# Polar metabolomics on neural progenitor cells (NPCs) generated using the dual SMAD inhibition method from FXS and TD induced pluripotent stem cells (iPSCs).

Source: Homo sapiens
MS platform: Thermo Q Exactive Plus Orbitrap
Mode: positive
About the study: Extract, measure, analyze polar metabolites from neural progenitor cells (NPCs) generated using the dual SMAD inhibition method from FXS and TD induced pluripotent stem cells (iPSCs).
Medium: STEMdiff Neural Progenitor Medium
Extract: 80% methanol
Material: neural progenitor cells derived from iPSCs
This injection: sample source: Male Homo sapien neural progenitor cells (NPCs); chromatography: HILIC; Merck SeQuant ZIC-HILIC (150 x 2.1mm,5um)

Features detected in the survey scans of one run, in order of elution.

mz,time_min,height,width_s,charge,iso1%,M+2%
260.053,6.04,4.3e4,17,-,-,-
111.067,6.04,3.9e4,6,-,-,-
416.373,6.06,7.4e4,43,-,-,-
194.103,6.06,6.4e4,24,-,-,-
192.102,6.06,4.3e4,30,-,-,-
186.076,6.08,1.5e5,37,-,-,-
108.056,6.08,1.2e5,50,-,-,-
149.096,6.08,7.4e4,40,-,-,-
99.075,6.08,6.3e4,10,-,-,-
142.098,6.08,6.0e4,36,-,-,-
93.041,6.08,4.1e4,7,-,-,-
115.123,6.11,4.9e5,58,-,-,-
157.061,6.11,3.2e5,14,-,-,-
284.197,6.11,1.6e5,47,-,-,-
72.045,6.11,7.5e4,51,-,-,-
89.060,6.11,5.4e4,21,-,-,-
101.060,6.13,6.2e4,30,-,-,-
205.118,6.13,4.4e4,11,-,-,-
515.252,6.16,1.0e5,33,-,-,-
254.102,6.16,4.7e4,7,-,-,-
216.030,6.18,3.2e5,17,-,-,-
190.107,6.18,2.4e5,56,-,-,-
172.112,6.18,1.5e5,120,-,-,-
196.044,6.18,1.2e5,23,-,-,-
227.114,6.18,8.8e4,33,-,-,-
150.066,6.18,7.5e4,40,-,-,-
143.040,6.18,5.5e4,14,-,-,-
240.180,6.20,3.2e5,13,-,-,-
152.057,6.20,2.5e5,14,-,-,-
115.087,6.20,1.9e5,58,-,-,-
245.136,6.20,1.8e5,11,-,-,-
339.264,6.20,1.5e5,41,-,-,-
157.079,6.20,1.2e5,17,-,-,-
121.076,6.20,1.2e5,46,-,-,-
289.162,6.20,1.0e5,19,-,-,-
223.154,6.20,9.1e4,19,-,-,-
135.092,6.20,8.6e4,11,-,-,-
122.007,6.20,7.8e4,24,-,-,-
197.165,6.20,7.6e4,21,-,-,-
131.061,6.20,7.6e4,11,-,-,-
82.014,6.20,6.7e4,41,-,-,-
261.131,6.20,6.0e4,10,-,-,-
261.110,6.20,5.7e4,14,-,-,-
120.102,6.20,5.5e4,23,-,-,-
396.916,6.20,4.8e4,14,-,-,-
205.086,6.20,4.7e4,11,-,-,-
176.143,6.20,4.6e4,31,-,-,-
322.910,6.20,4.6e4,9,-,-,-
135.080,6.20,4.5e4,10,-,-,-
116.127,6.20,3.9e4,9,-,-,-
146.027,6.23,3.2e5,23,-,-,-
407.269,6.23,2.1e5,57,1,32,-
144.927,6.23,1.6e5,40,-,-,-
149.071,6.23,8.4e4,46,-,-,-
200.143,6.23,7.5e4,21,-,-,-
186.944,6.23,5.6e4,17,-,-,-
200.201,6.23,5.0e4,40,-,-,-
243.185,6.23,4.8e4,7,-,-,-
174.039,6.23,4.5e4,10,-,-,-
232.169,6.23,4.1e4,9,-,-,-
187.108,6.25,3.9e5,21,1,13,-
146.980,6.25,3.8e5,10,-,-,-
238.012,6.25,1.0e5,23,-,-,-
100.022,6.25,9.1e4,23,-,-,-
308.091,6.25,8.6e4,40,-,-,-
150.077,6.25,8.1e4,29,-,-,-
198.124,6.25,6.9e4,44,-,-,-
268.212,6.25,6.0e4,26,-,-,-
154.990,6.25,5.8e4,16,-,-,-
312.167,6.25,4.4e4,23,-,-,-
297.242,6.25,3.8e4,13,-,-,-
256.263,6.25,3.6e4,19,-,-,-
128.954,6.27,6.4e5,34,-,-,-
158.027,6.27,2.4e5,24,-,-,-
302.123,6.27,1.5e5,17,-,-,-
107.071,6.27,5.8e4,19,-,-,-
177.077,6.27,5.8e4,31,-,-,-
155.107,6.27,5.4e4,27,-,-,-
400.244,6.27,5.1e4,20,-,-,-
139.061,6.27,4.8e4,10,-,-,-
146.154,6.27,4.4e4,14,-,-,-
197.129,6.27,4.3e4,23,-,-,-
226.123,6.27,4.2e4,13,-,-,-
173.129,6.27,4.1e4,11,-,-,-
188.176,6.30,1.1e5,96,-,-,-
244.098,6.30,6.3e4,19,-,-,-
216.123,6.30,4.4e4,19,-,-,-
89.108,6.32,5.5e5,27,-,-,-
535.629,6.32,7.4e4,19,-,-,-
238.074,6.32,6.9e4,11,-,-,-
212.106,6.32,5.9e4,20,-,-,-
105.070,6.32,4.5e4,10,-,-,-
273.048,6.32,4.3e4,7,-,-,-
257.074,6.35,1.8e5,13,-,-,-
118.081,6.35,8.6e4,10,-,-,-
203.139,6.35,7.2e4,16,-,-,-
122.097,6.35,4.4e4,11,-,-,-
171.157,6.35,3.6e4,10,-,-,-
188.054,6.37,1.9e5,14,-,-,-
174.998,6.37,1.3e5,16,-,-,-
190.120,6.37,8.8e4,13,-,-,-
220.041,6.37,8.3e4,14,-,-,-
229.118,6.37,6.8e4,26,-,-,-
185.128,6.37,5.1e4,17,-,-,-
734.569,6.37,5.1e4,14,-,-,-
226.180,6.37,4.0e4,10,-,-,-
130.086,6.39,5.4e5,16,1,9,-
244.079,6.39,3.7e5,23,-,-,-
288.203,6.39,9.8e4,21,-,-,-
234.097,6.39,9.8e4,13,-,-,-
356.185,6.39,9.7e4,9,-,-,-
263.135,6.39,9.0e4,11,-,-,-
525.240,6.39,8.8e4,21,-,-,-
237.052,6.39,8.5e4,13,-,-,-
428.275,6.39,7.3e4,40,-,-,-
628.374,6.39,7.1e4,39,-,-,-
429.245,6.39,5.6e4,7,-,-,-
377.229,6.39,4.9e4,21,-,-,-
267.159,6.39,4.3e4,17,-,-,-
186.149,6.39,3.9e4,9,-,-,-
217.118,6.42,1.9e5,21,-,-,-
158.045,6.42,1.2e5,16,-,-,-
196.064,6.42,1.1e5,10,-,-,-
101.116,6.42,8.3e4,53,-,-,-
142.123,6.42,8.0e4,43,-,-,-
133.097,6.42,5.4e4,41,-,-,-
162.050,6.44,4.8e5,13,1,11,-
175.071,6.44,1.9e5,14,-,-,-
222.108,6.44,1.8e5,16,-,-,-
319.114,6.44,1.3e5,23,-,-,-
197.053,6.44,1.2e5,13,-,-,-
298.161,6.44,1.1e5,10,-,-,-
320.143,6.44,1.1e5,11,-,-,-
257.124,6.44,9.9e4,16,-,-,-
212.085,6.44,6.9e4,13,-,-,-
270.145,6.44,6.9e4,7,-,-,-
354.078,6.44,6.4e4,13,-,-,-
198.974,6.44,5.7e4,10,-,-,-
124.044,6.44,5.4e4,13,-,-,-
239.093,6.44,5.0e4,6,-,-,-
187.098,6.44,4.7e4,10,-,-,-
115.050,6.44,4.6e4,10,-,-,-
122.081,6.47,4.1e5,44,-,-,-
118.082,6.47,2.0e5,10,-,-,-
221.075,6.47,1.8e5,17,-,-,-
202.043,6.47,1.6e5,14,-,-,-
534.961,6.47,1.2e5,27,3,87,-
118.099,6.47,7.0e4,11,-,-,-
238.086,6.47,6.7e4,14,-,-,-
400.115,6.47,5.1e4,6,-,-,-
224.113,6.47,5.0e4,24,-,-,-
284.099,6.49,1.5e5,13,-,-,-
322.055,6.49,7.7e4,9,-,-,-
103.087,6.49,6.4e4,41,-,-,-
125.038,6.51,1.4e5,46,-,-,-
155.081,6.51,9.0e4,43,-,-,-
157.170,6.51,7.6e4,50,-,-,-
236.149,6.51,6.3e4,20,-,-,-
167.082,6.51,5.3e4,21,-,-,-
306.081,6.54,2.1e5,17,-,-,-
250.201,6.56,1.9e5,20,-,-,-
403.232,6.56,1.3e5,53,-,-,-
400.887,6.56,1.0e5,33,-,-,-
516.426,6.56,9.9e4,30,-,-,-
93.041,6.56,5.9e4,9,-,-,-
310.176,6.58,2.6e5,14,-,-,-
182.092,6.58,1.1e5,28,-,-,-
101.035,6.58,1.0e5,54,-,-,-
210.197,6.58,7.4e4,44,-,-,-
172.146,6.58,6.2e4,10,-,-,-
98.060,6.61,3.9e5,14,-,-,-
378.133,6.61,1.9e5,20,-,-,-
369.168,6.61,1.4e5,7,-,-,-
194.102,6.61,1.1e5,11,-,-,-
101.108,6.63,5.7e5,17,-,-,-
115.465,6.63,5.3e5,8,-,-,-
116.681,6.63,5.1e5,11,-,-,-
80.050,6.63,2.0e5,17,-,-,-
154.134,6.63,1.9e5,13,-,-,-
398.232,6.63,1.8e5,80,-,-,-
337.179,6.63,1.8e5,13,-,-,-
390.148,6.63,1.7e5,13,-,-,-
231.134,6.63,1.7e5,13,-,-,-
114.111,6.63,1.4e5,20,-,-,-
126.103,6.63,1.4e5,10,-,-,-
125.107,6.63,1.3e5,11,-,-,-
171.145,6.63,1.3e5,8,-,-,-
110.060,6.63,1.1e5,61,-,-,-
310.107,6.63,1.1e5,8,-,-,-
158.118,6.63,9.3e4,38,-,-,-
177.113,6.63,8.2e4,77,-,-,-
79.042,6.63,6.7e4,18,-,-,-
368.166,6.65,3.2e5,10,-,-,-
220.093,6.65,2.5e5,16,-,-,-
297.079,6.65,2.1e5,16,-,-,-
294.129,6.65,1.8e5,11,-,-,-
384.143,6.65,1.3e5,7,-,-,-
183.160,6.65,1.2e5,37,-,-,-
279.093,6.65,1.2e5,16,-,-,-
219.059,6.65,1.1e5,23,-,-,-
